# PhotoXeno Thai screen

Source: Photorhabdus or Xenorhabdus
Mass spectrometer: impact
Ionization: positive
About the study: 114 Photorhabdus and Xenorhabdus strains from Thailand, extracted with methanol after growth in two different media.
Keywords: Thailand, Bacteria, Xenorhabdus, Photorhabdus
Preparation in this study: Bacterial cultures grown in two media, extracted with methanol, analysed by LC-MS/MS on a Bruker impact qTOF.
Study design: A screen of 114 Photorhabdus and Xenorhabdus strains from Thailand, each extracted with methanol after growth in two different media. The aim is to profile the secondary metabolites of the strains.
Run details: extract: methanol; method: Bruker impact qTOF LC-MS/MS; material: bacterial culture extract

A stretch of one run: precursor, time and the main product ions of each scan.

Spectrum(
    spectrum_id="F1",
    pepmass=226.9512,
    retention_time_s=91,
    peak_mz=[108.9824, 117.0674, 128.1065, 129.0554, 129.1020, 138.0539, 139.0576, 140.0614, 141.1425, 153.0915, 157.0972, 158.9640, 160.9704, 164.1207, 167.1562, 172.1032, 179.1178, 181.1035],
    I=[8, 6, 6, 7, 14, 24, 12, 7, 11, 6, 10, 100, 9, 5, 10, 7, 6, 7]
)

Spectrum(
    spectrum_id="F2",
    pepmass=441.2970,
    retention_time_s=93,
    peak_mz=[116.0697, 133.0602, 147.0769, 158.9645, 169.1337, 183.1495, 197.1282, 213.0855, 227.1025, 230.1140, 244.1291, 245.1163, 251.1411, 287.0439, 305.0544, 326.1714, 327.0358, 441.2978],
    I=[35, 12, 19, 12, 98, 14, 37, 14, 52, 100, 42, 11, 11, 21, 15, 30, 10, 83]
)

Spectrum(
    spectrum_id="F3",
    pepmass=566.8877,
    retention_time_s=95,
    peak_mz=[158.9641, 175.0341, 183.1473, 187.1084, 226.9516, 227.9550, 244.1300, 264.1326, 283.1057, 287.0457, 287.0992, 294.9377, 298.1161, 303.0974, 305.0561, 308.1236, 362.9265, 565.2561],
    I=[35, 9, 5, 5, 100, 8, 5, 7, 17, 5, 4, 9, 12, 14, 11, 6, 7, 7]
)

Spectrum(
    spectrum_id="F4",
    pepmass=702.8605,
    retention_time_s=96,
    peak_mz=[158.9642, 175.0339, 204.0614, 226.9514, 264.1316, 283.1042, 294.9355, 298.1153, 305.0547, 305.0865, 362.9254, 441.2955, 442.3018, 484.2141, 488.2094, 506.1482, 546.1574, 569.3009],
    I=[19, 36, 13, 100, 10, 10, 8, 12, 8, 10, 24, 76, 18, 8, 10, 11, 9, 14]
)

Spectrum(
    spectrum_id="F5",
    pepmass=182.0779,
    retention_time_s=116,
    peak_mz=[95.0219, 97.9671, 105.0195, 109.0751, 110.0689, 112.9265, 115.0531, 116.0584, 117.0689, 118.0710, 118.0800, 118.9407, 121.0750, 128.9376, 130.0633, 134.0959, 135.1011, 155.1168],
    I=[7, 56, 6, 17, 8, 7, 30, 7, 100, 7, 7, 9, 6, 12, 6, 61, 9, 6]
)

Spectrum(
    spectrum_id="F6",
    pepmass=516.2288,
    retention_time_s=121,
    peak_mz=[120.0799, 127.0868, 132.1019, 136.0751, 148.0614, 155.0810, 186.1245, 187.1075, 205.0812, 215.1384, 225.1216, 244.1271, 259.1082, 261.1231, 276.1347, 298.1165, 302.1345, 303.1363],
    I=[7, 6, 5, 14, 5, 25, 5, 11, 12, 7, 6, 5, 7, 76, 5, 5, 100, 17]
)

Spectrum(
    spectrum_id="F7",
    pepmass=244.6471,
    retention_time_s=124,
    peak_mz=[96.0776, 103.0526, 105.0686, 106.0718, 110.0699, 113.1053, 120.0797, 121.0832, 129.0643, 129.1009, 130.0486, 130.0855, 141.0628, 141.1015, 147.1110, 154.0737, 181.1353, 197.1294],
    I=[6, 25, 27, 11, 20, 5, 100, 9, 6, 28, 10, 24, 5, 7, 13, 9, 6, 24]
)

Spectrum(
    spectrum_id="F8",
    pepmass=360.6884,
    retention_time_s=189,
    peak_mz=[110.0703, 111.0724, 116.0696, 120.0802, 129.1014, 139.0495, 156.0755, 166.0584, 176.1178, 181.0610, 181.0977, 207.1508, 221.1378, 226.1193, 227.0672, 235.1194, 244.1292, 251.1488],
    I=[100, 7, 68, 6, 59, 5, 13, 7, 15, 5, 6, 5, 5, 8, 7, 8, 6, 6]
)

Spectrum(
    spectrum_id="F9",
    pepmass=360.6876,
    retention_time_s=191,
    peak_mz=[110.0702, 116.0696, 120.0795, 129.1015, 130.0647, 130.1047, 139.0493, 156.0756, 157.0604, 166.0611, 176.1187, 181.0979, 226.1172, 227.0659, 235.1165, 251.1495, 253.1319, 289.1606],
    I=[100, 67, 4, 53, 5, 4, 6, 7, 5, 7, 11, 9, 6, 5, 5, 7, 6, 7]
)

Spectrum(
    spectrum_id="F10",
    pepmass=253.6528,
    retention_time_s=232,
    peak_mz=[105.0698, 110.0692, 114.0901, 115.0930, 116.0694, 120.0801, 129.1029, 130.0853, 132.0799, 136.0758, 140.0699, 142.0852, 156.0774, 185.1650, 188.1758, 193.1333, 199.1094, 213.1593],
    I=[10, 17, 100, 6, 6, 17, 7, 6, 12, 6, 9, 55, 8, 13, 14, 18, 7, 20]
)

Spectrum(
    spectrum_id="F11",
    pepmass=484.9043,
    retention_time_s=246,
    peak_mz=[213.1234, 217.1336, 244.1294, 245.1139, 246.1190, 341.1817, 392.1825, 478.9015, 479.2347, 479.5669, 484.9041],
    I=[6, 16, 13, 100, 4, 13, 4, 12, 9, 4, 18]
)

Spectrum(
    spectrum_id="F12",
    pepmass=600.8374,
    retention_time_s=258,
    peak_mz=[199.1440, 227.1389, 298.1760, 561.8218, 570.3309, 570.8324, 571.3333, 592.3256, 592.8273, 593.3285, 593.8309, 600.8386],
    I=[4, 20, 13, 5, 37, 21, 7, 100, 58, 19, 5, 42]
)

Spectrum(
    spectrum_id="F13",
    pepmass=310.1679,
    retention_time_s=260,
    peak_mz=[104.0517, 106.0475, 120.0799, 129.1012, 130.0855, 147.1121, 155.0804, 155.1176, 186.1230, 201.1233, 217.1335, 226.1549, 244.1655, 245.1289, 245.1490, 245.1685, 286.1656],
    I=[91, 5, 15, 19, 11, 28, 5, 5, 7, 9, 25, 12, 100, 13, 9, 12, 6]
)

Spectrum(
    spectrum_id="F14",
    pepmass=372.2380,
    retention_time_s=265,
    peak_mz=[112.0859, 126.1020, 129.1012, 130.0634, 140.0808, 159.0923, 188.0704, 205.0974, 230.1654, 239.1862, 255.1342, 256.2118, 259.1294, 279.1980, 279.6993, 280.2019, 342.7148, 372.2381],
    I=[2, 5, 3, 2, 2, 4, 8, 4, 3, 2, 2, 2, 2, 34, 10, 2, 2, 100]
)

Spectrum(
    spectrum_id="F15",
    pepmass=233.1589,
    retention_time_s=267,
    peak_mz=[98.0220, 120.0801, 127.0851, 129.1012, 155.1175, 159.0905, 183.1130, 184.1143, 220.1445, 231.1731],
    I=[4, 5, 6, 7, 14, 5, 100, 13, 10, 6]
)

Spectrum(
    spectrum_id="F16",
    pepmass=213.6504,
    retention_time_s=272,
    peak_mz=[98.0584, 114.0905, 127.0870, 138.1265, 154.0724, 155.1534, 166.1205, 183.1494, 211.1442, 212.1473],
    I=[39, 23, 5, 18, 17, 6, 5, 19, 100, 13]
)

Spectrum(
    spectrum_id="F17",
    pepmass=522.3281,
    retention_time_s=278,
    peak_mz=[98.0583, 116.0692, 120.0806, 126.0541, 129.1007, 183.1495, 195.1126, 211.1447, 213.1225, 217.1197, 219.1346, 229.1551, 245.1290, 308.1966, 314.1721, 316.1864, 413.2396, 414.2444],
    I=[10, 6, 12, 17, 6, 62, 9, 67, 10, 11, 9, 5, 17, 12, 18, 28, 100, 11]
)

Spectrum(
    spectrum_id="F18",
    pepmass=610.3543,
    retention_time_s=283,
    peak_mz=[169.1334, 183.1490, 197.1285, 211.1441, 212.1032, 213.1235, 214.1265, 229.1547, 286.1762, 296.1964, 297.1989, 314.1709, 325.1872, 395.2650, 422.2412, 497.2729, 607.3813, 610.3553],
    I=[28, 32, 57, 28, 33, 100, 10, 44, 48, 45, 9, 8, 24, 25, 8, 14, 10, 61]
)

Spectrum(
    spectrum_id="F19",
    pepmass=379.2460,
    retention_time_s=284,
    peak_mz=[112.0858, 115.0855, 126.1019, 159.0917, 188.0707, 205.0973, 230.1651, 239.1868, 253.1653, 256.2131, 263.2022, 284.2088, 286.2059, 286.7071, 287.2085, 349.7209, 370.7316, 379.2455],
    I=[2, 1, 3, 5, 7, 3, 3, 2, 1, 1, 2, 2, 33, 9, 2, 2, 2, 100]
)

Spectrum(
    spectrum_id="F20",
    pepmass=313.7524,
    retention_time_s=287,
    peak_mz=[114.0904, 115.0940, 142.0857, 143.0888, 150.1287, 171.1490, 185.1650, 188.1758, 196.1331, 213.1596, 214.1631, 220.1674, 227.1751, 301.2594, 313.7519],
    I=[92, 6, 100, 6, 7, 6, 20, 27, 7, 47, 5, 8, 4, 10, 13]
)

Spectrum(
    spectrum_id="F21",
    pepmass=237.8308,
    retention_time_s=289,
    peak_mz=[105.0691, 120.0800, 121.0844, 122.0956, 123.0573, 123.0890, 159.0981, 166.0854, 192.1025, 194.1174, 205.7947, 235.1134],
    I=[51, 100, 9, 25, 4, 5, 5, 8, 18, 6, 5, 4]
)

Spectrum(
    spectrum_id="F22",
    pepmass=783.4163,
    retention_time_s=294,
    peak_mz=[200.1395, 211.1443, 228.1342, 248.1245, 308.1967, 325.1872, 409.2444, 458.2607, 555.3134, 556.3156, 557.3175],
    I=[9, 5, 6, 9, 12, 4, 6, 8, 100, 29, 5]
)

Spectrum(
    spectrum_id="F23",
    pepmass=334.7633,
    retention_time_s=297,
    peak_mz=[100.0746, 114.0903, 115.0938, 131.1284, 142.0857, 143.0891, 185.1649, 213.1608, 214.1642, 230.1977, 326.2455, 327.2487, 334.7631],
    I=[4, 100, 6, 5, 84, 6, 37, 45, 5, 16, 35, 7, 12]
)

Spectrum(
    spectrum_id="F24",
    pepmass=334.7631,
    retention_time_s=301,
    peak_mz=[100.0745, 114.0903, 115.0935, 131.1283, 142.0857, 143.0891, 185.1647, 186.1678, 201.1233, 213.1606, 214.1642, 230.1973, 326.2451, 327.2487, 334.7629],
    I=[4, 100, 6, 5, 91, 6, 45, 5, 8, 54, 7, 18, 51, 9, 19]
)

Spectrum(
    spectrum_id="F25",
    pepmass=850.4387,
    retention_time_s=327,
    peak_mz=[136.0608, 183.1477, 201.1392, 211.1441, 229.1330, 229.1547, 230.1138, 244.1295, 257.1284, 326.2080, 360.1933, 411.2010, 440.2524, 449.1901, 473.2774, 621.3397, 622.3380, 850.4396],
    I=[19, 26, 50, 25, 43, 100, 61, 28, 80, 42, 22, 37, 20, 18, 19, 32, 17, 84]
)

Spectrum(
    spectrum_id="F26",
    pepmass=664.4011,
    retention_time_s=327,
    peak_mz=[116.0692, 126.0543, 147.0758, 159.0907, 183.1488, 211.1445, 225.1599, 229.1546, 230.1136, 244.1292, 245.1298, 263.1387, 322.2133, 326.2073, 335.1719, 341.1820, 554.3165, 660.3712],
    I=[18, 12, 12, 12, 39, 34, 28, 40, 16, 100, 15, 15, 13, 46, 19, 15, 14, 13]
)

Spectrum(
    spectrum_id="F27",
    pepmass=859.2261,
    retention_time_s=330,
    peak_mz=[136.0612, 213.1241, 229.0979, 348.0702, 349.0737, 410.0271, 540.0339, 859.2280],
    I=[77, 4, 5, 100, 11, 6, 7, 5]
)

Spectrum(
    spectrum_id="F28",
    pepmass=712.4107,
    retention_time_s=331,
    peak_mz=[116.0706, 136.0749, 159.1127, 183.1475, 187.1092, 213.1228, 215.1388, 217.1340, 229.1547, 244.1315, 245.1287, 261.1236, 263.1391, 326.2082, 360.1923, 361.1959, 523.2552, 712.4122],
    I=[37, 72, 16, 14, 16, 50, 28, 78, 44, 17, 92, 14, 40, 23, 100, 25, 16, 36]
)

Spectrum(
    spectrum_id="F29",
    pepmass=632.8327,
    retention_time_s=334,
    peak_mz=[147.0756, 155.0812, 183.1481, 184.0755, 229.1545, 244.1292, 245.1313, 263.1382, 312.1910, 326.2076, 337.2225, 358.1392, 360.1917, 361.1951, 365.2190, 530.2977, 609.3397, 610.3412],
    I=[12, 6, 4, 6, 20, 100, 16, 7, 4, 9, 8, 6, 39, 11, 12, 8, 16, 8]
)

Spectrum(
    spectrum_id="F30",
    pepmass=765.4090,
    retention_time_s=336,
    peak_mz=[126.0539, 147.0763, 155.0811, 183.1496, 195.1130, 211.1440, 229.1546, 230.1574, 248.1240, 280.2022, 308.1600, 308.1962, 409.2448, 458.2633, 530.2971, 537.3025, 555.3135, 556.3163],
    I=[6, 6, 10, 7, 7, 6, 40, 5, 14, 5, 7, 15, 16, 7, 14, 5, 100, 30]
)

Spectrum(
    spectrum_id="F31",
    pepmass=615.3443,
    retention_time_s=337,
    peak_mz=[116.0688, 120.0799, 147.0752, 155.0815, 178.0603, 183.1483, 211.1427, 217.1341, 229.1547, 230.1571, 242.1136, 244.1291, 245.1288, 263.1384, 300.1915, 360.1924, 361.1879, 389.1799],
    I=[12, 5, 5, 8, 16, 10, 9, 34, 100, 9, 21, 7, 13, 18, 5, 34, 23, 10]
)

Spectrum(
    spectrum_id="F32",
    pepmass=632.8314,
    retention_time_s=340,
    peak_mz=[116.0691, 147.0765, 183.1483, 217.1336, 229.1552, 230.1579, 244.1291, 245.1298, 256.1292, 326.2066, 360.1911, 365.2187, 375.2026, 376.2047, 403.1968, 473.2780, 609.3391, 610.3433],
    I=[7, 11, 7, 18, 84, 11, 100, 17, 15, 9, 28, 10, 24, 7, 17, 7, 15, 7]
)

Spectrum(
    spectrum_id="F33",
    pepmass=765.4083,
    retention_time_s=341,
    peak_mz=[116.0711, 155.0808, 183.1499, 211.1456, 229.1549, 230.1125, 248.1245, 308.1607, 308.1964, 312.1905, 326.2083, 409.2440, 410.2473, 427.2545, 458.2628, 555.3136, 556.3148, 557.3174],
    I=[7, 7, 15, 10, 21, 8, 23, 9, 21, 7, 9, 18, 7, 9, 8, 100, 41, 8]
)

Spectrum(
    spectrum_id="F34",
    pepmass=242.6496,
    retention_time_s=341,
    peak_mz=[98.0590, 103.0534, 105.0686, 120.0790, 154.0727],
    I=[6, 11, 100, 17, 10]
)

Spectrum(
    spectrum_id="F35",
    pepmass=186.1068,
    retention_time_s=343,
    peak_mz=[97.9673, 98.0589, 100.0749, 100.9313, 101.0779, 110.0592, 111.0428, 111.0616, 115.0525, 116.9701, 118.9414, 128.0697, 130.0863, 144.1119, 146.0815, 170.0819, 183.0912, 183.1118],
    I=[16, 22, 93, 8, 9, 82, 67, 10, 10, 7, 6, 100, 6, 12, 6, 12, 12, 6]
)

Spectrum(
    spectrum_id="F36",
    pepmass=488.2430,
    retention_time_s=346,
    peak_mz=[116.0698, 117.0727, 134.0718, 148.0597, 173.1300, 183.1493, 201.1243, 211.1446, 212.1485, 213.1228, 229.1554, 244.1286, 326.2068, 327.2090, 376.2239, 485.2852],
    I=[100, 6, 6, 5, 5, 11, 4, 13, 4, 10, 23, 7, 19, 6, 13, 4]
)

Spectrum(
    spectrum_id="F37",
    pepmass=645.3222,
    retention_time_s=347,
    peak_mz=[115.0857, 116.0699, 120.0790, 183.1489, 217.1334, 224.1019, 229.1545, 230.1574, 242.1131, 245.1293, 252.0987, 270.1089, 371.1705, 389.1815, 417.1770, 418.1779, 473.2759, 645.3239],
    I=[7, 5, 4, 4, 22, 6, 100, 13, 4, 7, 7, 19, 6, 25, 21, 5, 5, 17]
)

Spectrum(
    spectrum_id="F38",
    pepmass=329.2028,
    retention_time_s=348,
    peak_mz=[116.0699, 120.0799, 128.0702, 130.0849, 147.1133, 166.0866, 169.1340, 171.1487, 172.1529, 184.1396, 197.1279, 199.1444, 227.1177, 255.1140, 263.1383, 264.1419, 296.1971, 298.2137],
    I=[11, 70, 12, 13, 18, 21, 21, 66, 12, 44, 24, 100, 20, 12, 44, 10, 23, 38]
)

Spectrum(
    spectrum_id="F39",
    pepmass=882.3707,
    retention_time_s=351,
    peak_mz=[232.1339, 250.1436, 407.1806, 425.1917, 426.1952],
    I=[5, 16, 7, 100, 22]
)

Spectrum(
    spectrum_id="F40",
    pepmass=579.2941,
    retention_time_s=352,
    peak_mz=[116.0698, 212.1024, 229.1546, 230.1578, 326.2068, 327.2117, 440.2500, 570.7831, 571.2864, 571.7852, 577.2979, 579.2963],
    I=[5, 8, 100, 12, 30, 7, 11, 17, 9, 5, 6, 12]
)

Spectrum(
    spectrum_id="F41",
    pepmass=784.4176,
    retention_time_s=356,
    peak_mz=[197.1295, 199.1072, 211.1446, 217.1324, 227.1047, 229.1549, 230.1134, 245.1263, 263.1393, 324.1562, 326.2071, 344.1815, 360.1910, 361.1946, 461.2371, 555.3124, 588.3065, 784.4216],
    I=[23, 19, 21, 19, 16, 51, 30, 16, 34, 21, 21, 64, 100, 23, 20, 18, 22, 16]
)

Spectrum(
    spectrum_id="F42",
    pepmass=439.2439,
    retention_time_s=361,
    peak_mz=[116.0696, 169.1336, 171.1132, 197.1282, 199.1080, 213.1596, 263.1386, 285.1197, 326.2436, 360.1929, 382.1738, 388.7200, 389.2206, 397.2436, 417.2244, 418.2188, 418.7184, 439.2431],
    I=[36, 15, 17, 16, 18, 16, 13, 13, 43, 33, 24, 76, 38, 10, 15, 27, 19, 100]
)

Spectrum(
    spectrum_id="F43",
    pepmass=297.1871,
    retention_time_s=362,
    peak_mz=[103.0510, 105.0317, 118.0868, 120.0801, 121.0814, 150.0907, 166.0861, 197.1283, 200.1650, 208.1246, 214.7912, 220.0885, 226.1175, 232.1272, 233.1312, 244.1284, 245.1338, 257.2450],
    I=[10, 12, 8, 100, 11, 18, 9, 8, 9, 10, 10, 11, 9, 9, 9, 10, 10, 10]
)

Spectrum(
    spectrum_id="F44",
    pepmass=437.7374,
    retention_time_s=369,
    peak_mz=[116.0696, 117.0728, 134.0701, 215.1075, 232.1332, 233.1378, 234.1225, 247.1547, 250.1439, 275.1506, 407.1811, 408.1870],
    I=[100, 5, 14, 5, 12, 4, 4, 9, 21, 10, 6, 19]
)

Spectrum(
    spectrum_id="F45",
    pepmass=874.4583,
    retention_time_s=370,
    peak_mz=[134.0705, 183.1483, 206.1294, 211.1443, 234.1232, 247.1547, 275.1511, 326.2067, 381.1752, 402.2134, 408.1876, 485.2856, 521.2733, 549.2666, 550.2703, 600.3506, 759.3998, 874.4593],
    I=[44, 19, 17, 45, 23, 45, 45, 49, 17, 23, 84, 19, 41, 100, 35, 43, 30, 84]
)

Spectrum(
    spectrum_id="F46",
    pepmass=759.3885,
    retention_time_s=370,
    peak_mz=[116.0688, 126.0544, 186.0757, 197.1270, 200.1385, 204.0880, 229.1549, 244.1292, 245.1312, 263.1393, 264.1425, 274.0914, 292.1035, 326.2079, 360.1913, 361.1952, 754.4550, 755.4588],
    I=[15, 23, 11, 14, 15, 24, 33, 40, 12, 50, 11, 35, 17, 14, 100, 25, 11, 18]
)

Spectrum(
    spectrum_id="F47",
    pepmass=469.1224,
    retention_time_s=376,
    peak_mz=[103.0532, 110.0692, 116.0702, 120.0799, 131.0484, 132.0512, 170.0611, 215.0824, 217.1333, 229.1537, 321.0689],
    I=[18, 7, 15, 5, 100, 12, 8, 5, 4, 7, 4]
)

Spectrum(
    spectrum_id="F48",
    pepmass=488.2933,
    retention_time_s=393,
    peak_mz=[116.0695, 131.0493, 188.1442, 215.1392, 229.1341, 245.1656, 273.1602, 370.1794, 374.2076, 385.1910, 395.1771, 413.1855, 414.1876, 441.1811, 442.1682, 459.1913, 460.1952, 470.1584],
    I=[13, 19, 23, 36, 13, 14, 20, 15, 22, 54, 17, 64, 22, 32, 16, 100, 43, 28]
)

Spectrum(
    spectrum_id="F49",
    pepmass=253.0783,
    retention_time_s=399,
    peak_mz=[97.9904, 98.9725, 103.0535, 105.0327, 105.0683, 107.0478, 109.0747, 115.0542, 120.0796, 121.0827, 124.9891, 133.0586, 147.0768, 148.0746, 150.0537, 159.0499, 166.0838, 188.0967],
    I=[9, 15, 22, 7, 21, 6, 6, 8, 100, 7, 6, 6, 6, 7, 6, 7, 9, 6]
)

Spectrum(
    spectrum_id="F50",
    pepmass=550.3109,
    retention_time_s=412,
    peak_mz=[128.0695, 140.1428, 170.0815, 188.0919, 200.1646, 201.1684, 229.1541, 363.2274, 550.3106],
    I=[20, 25, 28, 27, 100, 9, 4, 7, 5]
)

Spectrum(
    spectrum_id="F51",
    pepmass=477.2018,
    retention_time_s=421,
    peak_mz=[288.1015, 301.1095, 302.1176, 303.1210, 314.1170, 329.1284, 330.1312, 358.1076, 375.1335, 376.1373],
    I=[20, 6, 84, 21, 10, 42, 7, 8, 100, 21]
)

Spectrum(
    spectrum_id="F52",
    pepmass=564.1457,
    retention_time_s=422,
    peak_mz=[130.0489, 229.1539, 283.1205, 284.1259, 306.1136, 308.1267, 309.1362, 310.1422, 321.1097, 336.1221, 337.1279, 339.1884, 340.1007, 341.1021, 368.0974, 409.1374, 425.1209, 443.1270],
    I=[67, 14, 100, 24, 14, 17, 35, 33, 12, 50, 29, 13, 30, 15, 13, 25, 17, 20]
)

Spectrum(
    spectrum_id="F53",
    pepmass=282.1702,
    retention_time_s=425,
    peak_mz=[97.0629, 98.0223, 99.0064, 107.0843, 116.0343, 121.1001, 149.1323, 165.0694, 191.0862, 192.0926, 193.0960, 201.0466, 202.0776, 203.0854, 204.0921, 205.1010, 220.0884, 221.0916],
    I=[9, 7, 7, 22, 14, 12, 14, 10, 51, 85, 13, 7, 21, 24, 14, 7, 100, 11]
)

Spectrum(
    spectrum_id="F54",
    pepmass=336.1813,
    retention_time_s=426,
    peak_mz=[97.9884, 116.0691, 120.0814, 127.0157, 138.0145, 155.0425, 169.0284, 171.0090, 187.0234, 187.0382, 189.0191, 222.1114, 225.1444, 232.0699, 250.1774, 322.1609, 323.1697, 327.1510],
    I=[8, 8, 7, 22, 7, 100, 30, 10, 9, 11, 10, 7, 13, 7, 9, 45, 7, 10]
)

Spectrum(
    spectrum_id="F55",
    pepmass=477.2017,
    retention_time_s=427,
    peak_mz=[131.0485, 149.0577, 159.0435, 215.1060, 232.1339, 250.1431, 288.1017, 302.1174, 303.1212, 314.1186, 329.1276, 330.1324, 358.1060, 375.1335, 376.1373, 377.1403, 449.1895, 463.2068],
    I=[5, 6, 6, 9, 7, 6, 20, 68, 17, 8, 26, 8, 7, 100, 26, 5, 8, 10]
)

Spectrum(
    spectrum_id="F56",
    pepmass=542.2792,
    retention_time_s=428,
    peak_mz=[116.0694, 132.1011, 136.0749, 155.0805, 183.1485, 213.0887, 229.1551, 284.1579, 337.2223, 365.2169, 437.2114, 473.2763, 475.2188, 485.7370, 486.2407, 528.2831, 528.7845, 542.2791],
    I=[100, 10, 47, 15, 36, 10, 16, 14, 19, 11, 14, 12, 12, 21, 14, 17, 11, 10]
)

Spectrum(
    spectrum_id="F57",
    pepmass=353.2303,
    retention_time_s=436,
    peak_mz=[95.0480, 105.0687, 109.0719, 147.0903, 147.1113, 154.1562, 155.1365, 165.1051, 170.0601, 171.0921, 209.0925, 223.0728, 259.0806, 277.1418, 307.1295, 308.2948, 320.0820, 353.2307],
    I=[21, 12, 13, 12, 14, 29, 11, 12, 12, 12, 12, 17, 16, 12, 25, 13, 12, 100]
)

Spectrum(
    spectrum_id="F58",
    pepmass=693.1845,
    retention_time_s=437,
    peak_mz=[130.0491, 162.0224, 179.0482, 219.0902, 220.0968, 233.0593, 283.1207, 296.1276, 308.0909, 308.1277, 309.1362, 310.1425, 311.1515, 312.1552, 324.1051, 339.0560, 342.1158, 343.1188],
    I=[11, 13, 40, 13, 86, 21, 14, 39, 73, 12, 37, 23, 94, 14, 16, 15, 100, 17]
)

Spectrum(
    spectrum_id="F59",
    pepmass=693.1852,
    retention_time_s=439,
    peak_mz=[130.0487, 179.0485, 219.0898, 220.0967, 221.0994, 233.0587, 283.1199, 296.1285, 308.0909, 309.0948, 309.1352, 310.1416, 311.1513, 312.1552, 324.1050, 339.0579, 342.1159, 343.1191],
    I=[20, 42, 17, 76, 15, 24, 14, 35, 92, 18, 38, 25, 94, 17, 18, 15, 100, 31]
)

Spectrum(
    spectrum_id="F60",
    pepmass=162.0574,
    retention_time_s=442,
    peak_mz=[95.0531, 100.9405, 102.0536, 103.0525, 114.9704, 115.0534, 116.0603, 116.9749, 117.0702, 120.0435, 128.0618, 129.0683, 141.0250, 141.0679, 143.0709, 144.0555, 144.0810, 159.0867],
    I=[6, 4, 6, 13, 5, 100, 35, 7, 54, 6, 13, 19, 7, 9, 12, 7, 14, 6]
)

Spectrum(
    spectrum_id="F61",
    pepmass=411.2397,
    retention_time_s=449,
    peak_mz=[105.0340, 109.0267, 110.0734, 111.0428, 116.0689, 126.1021, 128.0708, 130.0859, 162.0589, 182.0777, 241.1237, 246.1170, 281.1185, 291.0993, 308.1277, 319.0922, 350.1748, 409.2225],
    I=[80, 41, 40, 36, 54, 70, 78, 38, 35, 35, 40, 49, 59, 50, 87, 100, 65, 37]
)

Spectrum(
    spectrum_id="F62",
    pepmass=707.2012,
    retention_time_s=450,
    peak_mz=[130.0493, 211.0209, 220.0973, 233.1048, 306.1495, 324.1592, 325.1630, 338.1193, 340.0648, 356.1317, 357.1349],
    I=[5, 6, 9, 7, 5, 100, 21, 4, 6, 30, 6]
)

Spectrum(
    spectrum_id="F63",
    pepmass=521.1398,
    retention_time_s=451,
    peak_mz=[131.0482, 220.0965, 233.1054, 239.1076, 267.1012, 268.0974, 282.1125, 283.1201, 284.1239, 306.1483, 322.1439, 324.1596, 325.1626, 354.1170, 356.1304, 357.1346, 400.1218],
    I=[8, 15, 10, 5, 5, 7, 5, 32, 6, 8, 6, 100, 19, 6, 16, 5, 10]
)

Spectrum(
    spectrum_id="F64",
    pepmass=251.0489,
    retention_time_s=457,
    peak_mz=[96.0857, 105.0694, 106.0706, 107.0485, 115.9600, 117.9577, 119.0428, 132.0527, 133.9686, 141.0571, 147.0443, 151.0064, 158.0620, 160.0507, 178.0311, 195.0286, 202.0719, 208.1429],
    I=[9, 100, 8, 7, 16, 14, 8, 7, 12, 9, 8, 9, 7, 8, 9, 7, 7, 8]
)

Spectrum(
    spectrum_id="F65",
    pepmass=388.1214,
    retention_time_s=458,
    peak_mz=[131.0486, 131.0863, 147.0254, 149.0226, 220.0443, 228.0468, 296.1076, 297.1179, 324.1029, 339.1175, 340.1017, 341.1329, 342.1349, 343.1319, 367.1091, 368.0957, 385.1212, 386.1243],
    I=[7, 5, 33, 6, 7, 18, 7, 8, 6, 7, 5, 27, 12, 6, 8, 14, 100, 33]
)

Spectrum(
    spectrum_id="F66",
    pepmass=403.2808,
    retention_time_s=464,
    peak_mz=[95.0843, 104.0328, 107.0840, 113.0954, 121.0630, 133.1013, 241.2164, 266.2481, 278.2473, 279.2510, 280.2629, 296.2586, 297.2621, 307.2259, 324.2516, 326.2739, 342.2635, 343.2664],
    I=[9, 63, 6, 22, 6, 20, 9, 23, 58, 14, 21, 100, 22, 6, 7, 6, 73, 15]
)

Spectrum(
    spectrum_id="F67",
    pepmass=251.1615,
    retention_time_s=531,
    peak_mz=[103.0530, 107.0480, 109.0274, 117.0325, 121.0274, 123.0432, 128.0615, 129.0690, 135.0433, 152.0614, 165.0698, 166.0772, 167.0855, 176.0621, 177.0698, 195.0803, 213.0909, 214.0941],
    I=[16, 71, 5, 5, 8, 9, 5, 5, 86, 37, 32, 12, 33, 8, 21, 20, 100, 5]
)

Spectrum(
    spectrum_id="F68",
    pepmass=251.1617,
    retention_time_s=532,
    peak_mz=[103.0531, 107.0480, 109.0273, 117.0326, 121.0276, 123.0432, 135.0433, 152.0616, 165.0700, 166.0772, 167.0855, 176.0618, 177.0698, 194.0728, 195.0803, 212.0829, 213.0909, 214.0941],
    I=[16, 64, 6, 6, 8, 10, 83, 36, 29, 12, 36, 8, 23, 5, 19, 5, 100, 5]
)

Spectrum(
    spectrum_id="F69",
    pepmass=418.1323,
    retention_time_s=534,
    peak_mz=[105.0678, 107.0837, 111.0433, 119.0845, 120.0881, 149.0231, 171.0659, 230.0617, 256.0413, 308.1288, 312.1067, 326.1382, 340.0996, 354.1149, 356.1283, 400.1212, 401.1234, 418.1325],
    I=[4, 6, 14, 100, 8, 16, 8, 9, 5, 6, 7, 5, 8, 5, 5, 27, 5, 36]
)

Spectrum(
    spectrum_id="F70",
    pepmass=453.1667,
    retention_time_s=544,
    peak_mz=[119.0848, 120.0781, 197.9811, 227.0741, 237.0791, 266.1231, 269.1699, 281.1105, 282.2419, 284.9484, 291.0782, 324.0309, 349.1234, 403.3128, 405.1232, 424.1807, 444.3210, 453.1681],
    I=[9, 8, 7, 8, 7, 13, 8, 8, 21, 8, 12, 7, 8, 9, 15, 11, 9, 100]
)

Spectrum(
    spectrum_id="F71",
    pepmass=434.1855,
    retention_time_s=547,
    peak_mz=[95.0838, 97.1001, 107.0844, 109.0987, 111.0424, 111.0789, 119.0848, 121.1012, 125.0946, 135.0789, 136.0835, 149.1320, 266.2483, 297.2427, 298.2469, 303.1196],
    I=[6, 5, 15, 5, 4, 7, 47, 7, 4, 28, 8, 7, 15, 100, 8, 15]
)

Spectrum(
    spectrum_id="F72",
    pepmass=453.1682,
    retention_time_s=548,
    peak_mz=[173.0198, 176.9793, 179.0497, 190.9356, 258.0941, 274.9759, 276.0719, 299.0691, 300.9430, 300.9928, 302.9578, 307.0895, 342.0524, 350.0847, 355.1651, 395.1183, 395.3673, 453.1675],
    I=[14, 16, 12, 12, 14, 16, 13, 13, 12, 14, 13, 16, 12, 18, 13, 13, 15, 100]
)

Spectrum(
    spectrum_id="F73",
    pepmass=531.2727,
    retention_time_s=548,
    peak_mz=[110.0599, 111.0434, 119.0850, 122.0804, 128.0708, 134.0259, 135.0776, 170.0808, 188.0884, 192.0324, 199.0499, 318.2247, 398.0513, 405.1507, 416.0905, 437.1920, 439.1025, 528.3478],
    I=[26, 12, 100, 54, 46, 14, 15, 74, 14, 14, 12, 13, 14, 13, 12, 46, 14, 13]
)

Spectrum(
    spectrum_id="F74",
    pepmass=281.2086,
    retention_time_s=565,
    peak_mz=[97.0992, 105.0325, 105.0687, 107.0842, 108.0869, 111.0787, 125.0127, 155.0593, 191.0850, 192.0928, 193.1006, 201.0440, 202.0772, 203.0857, 204.0919, 220.0872, 221.0920, 231.0812],
    I=[9, 10, 13, 15, 9, 9, 8, 9, 59, 87, 17, 9, 15, 26, 15, 100, 25, 9]
)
